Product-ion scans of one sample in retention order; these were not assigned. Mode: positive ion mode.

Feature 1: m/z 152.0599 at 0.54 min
Big peaks (50-100%):
89.0619 95.0482 129.9574 133.0871

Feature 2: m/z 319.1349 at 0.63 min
Big peaks (50-100%):
319.1340
Mid-size peaks (10-50%):
114.1268 128.0623 145.0026 175.0277 182.1238 187.1367 189.1231 216.0023 261.1249 266.0049 271.1671 303.0643
Small peaks (0-10%):
86.0966 185.1322 188.1072 240.0928 263.0610 266.1057 299.1690 304.1143 317.2101

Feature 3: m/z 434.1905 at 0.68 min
Big peaks (50-100%):
434.1911
Mid-size peaks (10-50%):
166.0828 323.1625
Small peaks (0-10%):
84.0821 112.0377 140.0676 144.0076 167.0517 169.0646 169.0959 181.1340 201.0625 237.0082 256.9350 257.2041 260.0308 261.0291 274.0169 275.1626 291.1523 337.8374 341.1317

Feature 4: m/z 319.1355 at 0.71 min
Big peaks (50-100%):
319.1360
Mid-size peaks (10-50%):
173.1300
Small peaks (0-10%):
86.0955 102.0571 115.0517 118.0910 126.0973 149.1016 150.0598 164.9839 175.9931 197.9065 201.1246 234.9221 257.9142 274.1118 278.1866 299.8908 302.1719 311.9184 314.0214 317.1281

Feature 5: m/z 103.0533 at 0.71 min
Big peaks (50-100%):
103.0537
Mid-size peaks (10-50%):
95.0499
Small peaks (0-10%):
84.0433

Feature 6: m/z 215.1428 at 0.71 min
Big peaks (50-100%):
116.0725 215.1419
Mid-size peaks (10-50%):
86.0985 127.9706 128.1073 193.9245
Small peaks (0-10%):
117.0746 118.0110 129.0992 131.9200 149.9433 168.0696 190.9959 196.1189 199.1646 199.1850

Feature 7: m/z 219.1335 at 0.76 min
Big peaks (50-100%):
132.1011 173.1304 219.1360
Mid-size peaks (10-50%):
86.0996 90.0573 129.1090 142.0595 158.0803 200.0916 201.1268 202.1222 217.0910
Small peaks (0-10%):
75.0295 84.0812 101.0409 115.0346 135.0766 164.9464 172.0380 172.1316 197.9568 198.9545

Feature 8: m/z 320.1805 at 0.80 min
Big peaks (50-100%):
173.1272 201.1241
Mid-size peaks (10-50%):
84.0418 135.0341 141.1323 148.0623 157.0445 157.1347 164.1055 171.0533 171.1594 172.1590 174.1318 184.1389 185.1643 202.1279 212.0687 217.9865 222.0596 238.9119 245.0612 304.0942

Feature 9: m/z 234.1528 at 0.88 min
Big peaks (50-100%):
132.1014 234.1567
Mid-size peaks (10-50%):
75.0624 86.0957 129.1082 149.0552 161.0735 162.9927 163.0695 175.0286 183.1002 187.1129 187.1459 188.1485 205.0374 215.1320 218.1339

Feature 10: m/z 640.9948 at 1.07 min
Big peaks (50-100%):
602.0262
Mid-size peaks (10-50%):
197.0952 294.9439 302.9474 328.0819 359.9662 363.0488 417.0642 420.1331 444.0996 444.9179 469.5008 473.9322 475.0151 483.9230 488.0174 492.1133 548.0925 550.0002 561.0059 577.2869 586.0929

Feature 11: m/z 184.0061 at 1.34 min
Big peaks (50-100%):
159.9701
Mid-size peaks (10-50%):
97.9688 113.9643 141.9582 160.9707
Small peaks (0-10%):
86.0972 113.9438 115.9783 116.9636 131.9693 172.0368 181.9844

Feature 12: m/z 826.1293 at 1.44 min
Big peaks (50-100%):
622.0311
Mid-size peaks (10-50%):
188.0775 205.0987 232.1095 558.0061 623.0361
Small peaks (0-10%):
146.0585 159.0968 170.0539 188.0585 203.0491 206.0905 207.1130 227.9302 330.3174 413.9745 462.3396 558.0513 624.0673 703.5892 758.1163 824.0208

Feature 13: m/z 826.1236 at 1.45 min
Big peaks (50-100%):
622.0253
Mid-size peaks (10-50%):
188.0711 205.0963 494.0079 506.0433 540.0044 623.0294
Small peaks (0-10%):
167.9706 188.1268 189.0728 206.9674 217.0805 240.9453 265.9131 329.9629 352.9636 358.9152 476.9864 595.8586 600.8895 624.0378 643.9991

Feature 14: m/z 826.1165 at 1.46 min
Big peaks (50-100%):
622.0293
Mid-size peaks (10-50%):
188.0693 205.1002
Small peaks (0-10%):
144.0795 175.0306 248.9835 269.9944 270.9156 328.9464 392.0509 394.9240 419.2522 466.4955 475.9922 536.9719 540.0062 558.0461 621.9575 622.9728 623.0274 624.0323 754.9882

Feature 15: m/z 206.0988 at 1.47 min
Big peaks (50-100%):
188.0709
Mid-size peaks (10-50%):
118.0655 144.0778 146.0606 159.0939 189.0790
Small peaks (0-10%):
115.0523 117.0578 132.0822 143.0702 160.0759 170.0587 189.0548

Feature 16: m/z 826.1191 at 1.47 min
Big peaks (50-100%):
622.0226
Mid-size peaks (10-50%):
146.0540 188.0721 205.0960 623.0290
Small peaks (0-10%):
115.0529 143.0522 175.0343 201.0761 204.8659 204.9791 227.9846 408.9491 415.8615 435.1751 485.4974 620.0458 622.9302 644.0066 668.5239 681.0133 687.3049

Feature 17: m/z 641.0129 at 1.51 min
Big peaks (50-100%):
365.1545 435.7880 457.9827 472.8625 602.0157 622.0189
Mid-size peaks (10-50%):
270.8454 339.2240 395.0647 459.9831 470.8605 499.9936 514.9652 540.0088 580.0266 582.0182 610.0694

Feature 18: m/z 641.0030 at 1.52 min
Big peaks (50-100%):
138.0567 206.9670 250.9878 603.4247
Mid-size peaks (10-50%):
202.9793 355.1771 360.8582 374.9641 431.5137 438.4659 452.9417 466.0004 483.0720 488.8463 533.0413 539.0022 543.1038 551.9439 602.0106 603.8809

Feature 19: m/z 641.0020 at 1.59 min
Big peaks (50-100%):
339.2212 376.1530 414.4827 429.9060 444.9415 457.0189 500.0463 602.0239
Mid-size peaks (10-50%):
251.1313 322.1774 380.9404 407.0526 438.0769 451.9350 506.0171 603.0285 604.0349 622.0459

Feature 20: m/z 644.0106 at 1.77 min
Big peaks (50-100%):
644.0087
Mid-size peaks (10-50%):
602.0217 641.5005
Small peaks (0-10%):
203.1043 242.0908 260.9042 309.9450 329.0825 343.0023 374.9698 434.0450 443.2056 473.9973 479.2015 513.6274 515.1470 535.1425 564.7242 582.0066 583.9876 641.0063 641.2148

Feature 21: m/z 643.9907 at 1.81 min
Big peaks (50-100%):
562.5418 602.0273 640.0145 641.0038 642.0035
Mid-size peaks (10-50%):
250.9419 254.9252 268.0591 293.0694 318.9100 318.9660 337.0358 397.1396 436.1938 523.4067 543.8771 555.0680 575.9857 582.0251 602.9816 622.0281 641.5168

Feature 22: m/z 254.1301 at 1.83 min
Big peaks (50-100%):
133.0872 239.1500
Mid-size peaks (10-50%):
89.0588 90.0600 103.0370 120.0807 164.0685 165.0986 195.0766 207.1200
Small peaks (0-10%):
137.0692 151.0943 161.1278 177.1137 189.0870 217.0196 221.1398 235.1178

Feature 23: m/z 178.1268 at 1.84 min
Big peaks (50-100%):
178.1231
Mid-size peaks (10-50%):
119.0489 145.0789
Small peaks (0-10%):
114.9618 138.9918 139.0842 158.9650 160.0893 165.9942

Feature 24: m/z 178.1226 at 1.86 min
Big peaks (50-100%):
178.1249
Mid-size peaks (10-50%):
119.0485
Small peaks (0-10%):
109.0686

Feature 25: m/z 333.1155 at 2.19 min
Big peaks (50-100%):
333.1146
Mid-size peaks (10-50%):
331.2188
Small peaks (0-10%):
84.0450 122.0724 132.0836 146.1120 146.1685 159.0858 187.1512 193.1239 207.8600 213.0895 215.1408 227.9551 245.1198 251.0839 259.0159 275.0606 277.1948 287.1418 292.8553 331.1613

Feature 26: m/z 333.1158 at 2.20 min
Big peaks (50-100%):
333.1165
Mid-size peaks (10-50%):
84.0813 86.1017 170.0593 287.1118 303.0586 312.1945
Small peaks (0-10%):
89.0606 125.0612 131.0497 132.1053 142.0894 161.1040 199.0551 204.0847 207.0460 208.0780 215.1090 222.9930 253.0363 272.1263 280.1104

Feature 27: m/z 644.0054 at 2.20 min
Big peaks (50-100%):
644.0076
Mid-size peaks (10-50%):
191.0729 284.1567 351.0647 602.0236
Small peaks (0-10%):
154.0818 203.1029 205.0537 229.1167 261.0728 269.9920 295.1084 339.1526 401.1023 419.1977 434.0005 435.5321 482.0889 501.3423 597.1597 639.9650 641.3148

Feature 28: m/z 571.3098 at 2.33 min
Big peaks (50-100%):
230.1131
Mid-size peaks (10-50%):
196.1327 215.1408 243.1353 245.1886 323.1958 371.2138 533.2717 569.3059 571.3040
Small peaks (0-10%):
110.0722 213.0807 231.1155 244.1351 263.0596 277.2030 324.1952 329.1855 335.2005 389.2151 534.2733 551.2769

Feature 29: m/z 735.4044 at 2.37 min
Big peaks (50-100%):
371.1929 735.3981
Mid-size peaks (10-50%):
169.0984 171.1132 266.1473 274.1366 294.1823 337.2295 664.3920
Small peaks (0-10%):
141.1013 169.1314 177.0892 244.1406 296.1694 358.1878 365.2103 367.1326 372.1996 494.2576 608.1175 660.3922 732.4064

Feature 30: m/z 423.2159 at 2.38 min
Big peaks (50-100%):
423.2188
Mid-size peaks (10-50%):
123.0537 141.0617 181.0430 194.0517 196.1555 197.1292 218.1504 221.0132 243.1393 279.1395 388.8160
Small peaks (0-10%):
166.0861 178.1324 222.0751 231.0593 232.1261 267.9958 304.1248 319.8055 368.1302 375.2034

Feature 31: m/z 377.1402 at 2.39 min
Big peaks (50-100%):
377.1386
Mid-size peaks (10-50%):
180.1516 319.1378 323.2043
Small peaks (0-10%):
97.0295 98.0200 167.0199 173.9585 180.1225 200.1212 210.1049 220.0849 229.2053 246.0896 261.1303 269.0508 308.1547 321.1293 340.1214 343.1714 343.6715 351.9611

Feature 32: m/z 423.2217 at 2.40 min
Big peaks (50-100%):
423.2214
Mid-size peaks (10-50%):
86.0980 182.0831
Small peaks (0-10%):
184.0085 196.1341 222.0513 243.1743 264.1233 264.1421 270.1121 301.6722 313.1324 318.1675 324.1620 326.1601 341.6559 390.1624 391.9913 393.2400 412.7121 418.1750 421.2326

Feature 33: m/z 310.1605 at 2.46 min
Big peaks (50-100%):
251.0921
Mid-size peaks (10-50%):
147.0446 175.0400 177.0568 252.0936 310.1604
Small peaks (0-10%):
79.0526 97.0326 117.0816 127.0369 133.0871 157.0629 161.0632 187.1519 193.0860 207.0706 210.1693 238.1606 240.0974 281.1533 286.8898 291.1286

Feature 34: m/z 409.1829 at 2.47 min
Big peaks (50-100%):
407.1913 409.1826
Mid-size peaks (10-50%):
323.1974 371.2195 372.2232 389.2265 407.2388
Small peaks (0-10%):
86.0965 114.0739 164.1142 168.1027 212.1268 213.1330 230.1416 258.1315 313.9576 353.2046 373.2253 378.9798 390.2359 390.7277 407.1245

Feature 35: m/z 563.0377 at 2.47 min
Big peaks (50-100%):
293.0150
Mid-size peaks (10-50%):
294.0165 295.0102
Small peaks (0-10%):
92.0513 156.0078 157.0167 271.0322 293.0950 312.0279 317.8406 558.2961

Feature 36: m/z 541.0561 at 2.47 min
Big peaks (50-100%):
271.0317
Mid-size peaks (10-50%):
156.0116 272.0298
Small peaks (0-10%):
273.0278

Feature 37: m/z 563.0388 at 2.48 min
Big peaks (50-100%):
293.0131
Mid-size peaks (10-50%):
293.0956 294.0198 311.0280
Small peaks (0-10%):
271.0333 291.0959 292.0829 293.1343 294.1108 295.0110 369.0054

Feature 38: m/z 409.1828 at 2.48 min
Big peaks (50-100%):
407.1881
Mid-size peaks (10-50%):
349.1804 409.1857
Small peaks (0-10%):
212.1298 230.1337 323.1956 371.2192 389.2354 407.1208 407.2405

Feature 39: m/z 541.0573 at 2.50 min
Big peaks (50-100%):
271.0317
Mid-size peaks (10-50%):
156.0120 272.0327
Small peaks (0-10%):
108.0429 116.0272 157.0117 269.1387 273.0290 459.2887

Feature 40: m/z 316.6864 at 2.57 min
Big peaks (50-100%):
275.1665 298.6746 307.6790 308.1819
Mid-size peaks (10-50%):
116.0722 127.0379 145.0517 180.1054 236.1615 239.1540 256.1778 290.1697 299.1772 315.1595
Small peaks (0-10%):
112.0906 142.0689 158.1239 173.0988 185.0923 203.0351 235.1264 272.0884

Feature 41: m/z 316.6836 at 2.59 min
Big peaks (50-100%):
116.0703 180.1019 239.1493 275.1672 298.6809 307.6851 308.1525
Mid-size peaks (10-50%):
99.0428 117.0504 121.0690 127.0346 143.0550 150.0938 182.1074 206.0820 216.1287 239.0679 245.1638 267.8824 274.1807 308.1818 310.2197

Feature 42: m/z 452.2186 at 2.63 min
Big peaks (50-100%):
393.2099 452.2176
Small peaks (0-10%):
123.0235 142.0303 166.0879 233.1632 262.0805 275.1251 349.1840 351.9397 394.2184 399.0461 417.0562 435.0422 450.2186

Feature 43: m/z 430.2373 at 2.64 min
Big peaks (50-100%):
415.2534
Mid-size peaks (10-50%):
89.0599 133.0855 177.1117 191.0880 221.1354
Small peaks (0-10%):
86.0985 87.1044 103.0376 134.0887 167.1172 170.0839 178.1194 199.1196 200.0123 254.9876 259.1675 281.1122 382.3323 383.2449 415.0079 416.2585

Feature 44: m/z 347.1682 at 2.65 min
Big peaks (50-100%):
347.1693
Mid-size peaks (10-50%):
186.1476 187.1440 345.1542 345.2413
Small peaks (0-10%):
122.0704 129.0643 130.1542 133.0550 143.0591 159.0417 178.0919 209.1264 261.0114 268.0974 271.1599 275.2493 277.0925 280.8281 302.1606 331.1794 334.7055

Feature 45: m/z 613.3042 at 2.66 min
Big peaks (50-100%):
613.2990
Small peaks (0-10%):
117.0705 133.0477 179.1197 189.0641 195.1316 220.1226 223.1551 274.9835 276.1609 285.1247 377.1367 382.0827 391.0815 401.1622 417.2438 434.1385 466.0993 481.2713 508.2455 546.2791 611.2994

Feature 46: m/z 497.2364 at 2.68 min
Big peaks (50-100%):
495.2406 497.2356
Mid-size peaks (10-50%):
495.2919
Small peaks (0-10%):
155.1229 225.0921 226.0945 270.1058 297.2214 314.1680 419.8199 436.2513 466.2688 494.2111 495.1695

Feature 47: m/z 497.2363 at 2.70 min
Big peaks (50-100%):
497.2360
Mid-size peaks (10-50%):
495.2398
Small peaks (0-10%):
213.1254 261.0565 312.9941 320.8286 390.1572 395.0222 460.4997 466.3000 481.4789 495.2913

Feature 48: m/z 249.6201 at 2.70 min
Big peaks (50-100%):
227.1061 233.0703
Mid-size peaks (10-50%):
111.0795 115.0117 117.0677 125.0029 126.0414 132.0570 139.0516 145.0123 149.0569 161.0628 163.0292 174.0751 181.0359 183.0823 185.0802 189.0405 205.0901 207.0536 218.0945 225.0618

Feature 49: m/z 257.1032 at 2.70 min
Big peaks (50-100%):
160.0462 257.1044
Mid-size peaks (10-50%):
138.0437 170.0606 179.0004 182.0582 183.0629 195.0187 213.0793 234.0875 240.1953
Small peaks (0-10%):
114.0907 125.0204 131.0856 147.0408 155.1157 176.0551 202.9243 214.0500 220.0967 231.0351 235.0891

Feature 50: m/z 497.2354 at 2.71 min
Big peaks (50-100%):
495.2410
Mid-size peaks (10-50%):
437.2393 497.2353

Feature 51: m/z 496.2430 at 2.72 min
Big peaks (50-100%):
496.2434
Mid-size peaks (10-50%):
437.2392
Small peaks (0-10%):
225.0869 240.1071 326.7819 466.2700

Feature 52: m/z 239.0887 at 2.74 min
Big peaks (50-100%):
239.0884
Mid-size peaks (10-50%):
109.1042 175.0917 190.0385 223.8716
Small peaks (0-10%):
99.0469 131.0843 136.0854 192.1437 198.0914 212.9748

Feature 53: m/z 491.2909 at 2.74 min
Big peaks (50-100%):
103.0403 473.2621
Mid-size peaks (10-50%):
89.0582 127.0497 133.0896 147.0643 175.0896 188.1506 191.0891 201.0065 243.0939 279.1282 315.1301 327.1971 372.1764 427.2506 437.2314 474.2621 475.2632 491.2899
Small peaks (0-10%):
134.0924 385.2151

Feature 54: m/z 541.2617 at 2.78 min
Big peaks (50-100%):
541.2623
Mid-size peaks (10-50%):
539.2684
Small peaks (0-10%):
203.0412 459.2350

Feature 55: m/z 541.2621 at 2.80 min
Big peaks (50-100%):
539.2682 541.2632
Mid-size peaks (10-50%):
481.2640

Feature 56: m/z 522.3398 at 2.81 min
Big peaks (50-100%):
503.3064 520.3343
Mid-size peaks (10-50%):
89.0596 133.0861 177.1124 504.3092
Small peaks (0-10%):
87.0427 178.1147 221.1377 265.1612 459.2845 505.3167 522.3389

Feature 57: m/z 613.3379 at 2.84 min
Big peaks (50-100%):
613.3386
Mid-size peaks (10-50%):
477.1336 477.2354 592.4020 610.3093 611.1873
Small peaks (0-10%):
134.0875 147.0799 173.0975 209.1250 223.1548 245.1531 253.0755 322.0756 329.1099 334.8361 372.1646 387.9347 434.1993 451.1079 485.1657 563.7104

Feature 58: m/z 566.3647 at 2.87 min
Big peaks (50-100%):
547.3325 564.3586
Mid-size peaks (10-50%):
89.0601 133.0861 177.1127 548.3383
Small peaks (0-10%):
87.0446 134.0891 221.1373 549.3372 566.3651

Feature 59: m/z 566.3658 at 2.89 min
Big peaks (50-100%):
547.3328 564.3590
Mid-size peaks (10-50%):
89.0601 133.0861 177.1127 548.3359
Small peaks (0-10%):
87.0440 221.1372 549.3382 566.3660

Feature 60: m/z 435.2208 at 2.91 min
Big peaks (50-100%):
435.2231
Small peaks (0-10%):
110.0728 120.0824 141.0753 149.0609 157.0775 157.1248 162.0772 165.0560 167.0714 202.0551 216.1251 218.0458 233.1007 242.1503 263.1664 265.1660 276.1605 278.0081 312.0289 387.9601 433.2068

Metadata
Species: Homo sapiens
Mass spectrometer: maXis impact HD
Sample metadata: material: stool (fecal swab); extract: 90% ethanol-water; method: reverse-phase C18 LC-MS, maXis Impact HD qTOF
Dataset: American Gut Phase 1 - Metabolomics
Keywords: human, stool, fecal, metabolome
Repository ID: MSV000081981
